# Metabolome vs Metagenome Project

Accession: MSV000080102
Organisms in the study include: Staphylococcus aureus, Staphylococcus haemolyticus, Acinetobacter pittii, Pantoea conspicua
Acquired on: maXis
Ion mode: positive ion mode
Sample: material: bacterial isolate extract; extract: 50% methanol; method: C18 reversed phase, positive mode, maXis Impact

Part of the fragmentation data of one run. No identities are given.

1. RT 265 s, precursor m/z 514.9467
86.096=80 / 120.079=40 / 126.053=30 / 183.149=100 / 211.147=33 / 263.139=34 / 328.671=35 / 330.160=48 / 352.173=31 / 402.209=32 / 429.728=32 / 445.223=33 / 451.244=70 / 473.757=32

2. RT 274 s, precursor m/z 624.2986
331.955=3 / 393.971=3 / 455.987=4 / 475.993=6 / 477.990=5 / 540.007=14 / 558.018=6 / 622.029=100

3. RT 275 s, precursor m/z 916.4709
104.052=35 / 129.101=56 / 148.061=64 / 201.069=44 / 213.157=31 / 219.081=44 / 243.133=39 / 259.092=98 / 277.102=46 / 300.139=100 / 318.150=92 / 406.144=43 / 431.231=33 / 718.359=46

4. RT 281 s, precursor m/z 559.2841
120.079=32 / 380.682=30 / 407.196=33 / 407.700=33 / 429.207=56 / 457.728=50 / 458.224=29 / 480.727=52 / 481.232=29 / 493.733=25 / 502.740=100 / 503.244=51 / 503.740=26 / 559.282=68

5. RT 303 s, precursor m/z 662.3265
152.071=9 / 164.072=12 / 166.087=9 / 180.103=11 / 329.148=16 / 330.160=5 / 331.165=50 / 332.168=11 / 343.166=100 / 344.168=24 / 494.228=26 / 495.228=6 / 496.243=19 / 508.244=17

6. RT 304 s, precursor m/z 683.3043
295.137=18 / 321.153=19 / 331.159=18 / 353.147=33 / 366.150=17 / 367.167=20 / 400.224=17 / 472.217=34 / 473.222=22 / 516.212=49 / 517.214=24 / 518.225=42 / 530.228=29 / 683.302=100

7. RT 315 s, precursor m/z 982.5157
120.079=13 / 129.101=10 / 143.115=14 / 169.133=19 / 173.088=11 / 197.127=16 / 244.134=9 / 268.165=27 / 269.169=10 / 300.139=8 / 513.295=12 / 523.128=35 / 907.966=10 / 982.507=100

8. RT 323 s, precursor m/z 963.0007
102.054=21 / 120.085=29 / 136.063=20 / 215.175=19 / 233.196=21 / 243.212=25 / 445.131=27 / 491.240=21 / 500.245=42 / 507.133=100 / 507.205=21 / 661.271=19 / 734.307=17 / 808.979=18

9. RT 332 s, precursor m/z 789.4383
87.045=8 / 110.071=8 / 120.079=15 / 136.076=12 / 293.140=9 / 313.060=10 / 331.063=31 / 332.069=10 / 474.711=9 / 511.588=9 / 518.771=9 / 655.950=8 / 755.354=9 / 789.435=100

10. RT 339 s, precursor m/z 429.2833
45.065=10 / 99.055=9 / 120.082=13 / 123.117=8 / 175.110=9 / 180.780=10 / 271.051=8 / 282.887=8 / 298.161=8 / 311.158=9 / 341.241=8 / 368.892=10 / 387.239=13 / 429.280=100

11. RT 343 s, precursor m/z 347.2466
84.079=16 / 105.070=15 / 183.073=9 / 187.154=8 / 232.002=9 / 243.185=14 / 276.144=8 / 281.748=9 / 283.925=9 / 290.172=8 / 298.930=9 / 302.910=10 / 344.410=9 / 347.247=100

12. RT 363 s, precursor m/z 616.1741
103.052=8 / 144.075=10 / 176.112=8 / 311.947=13 / 343.131=10 / 470.044=8 / 491.294=9 / 512.591=9 / 557.162=31 / 558.175=17 / 559.173=10 / 610.029=9 / 614.186=14 / 616.174=100
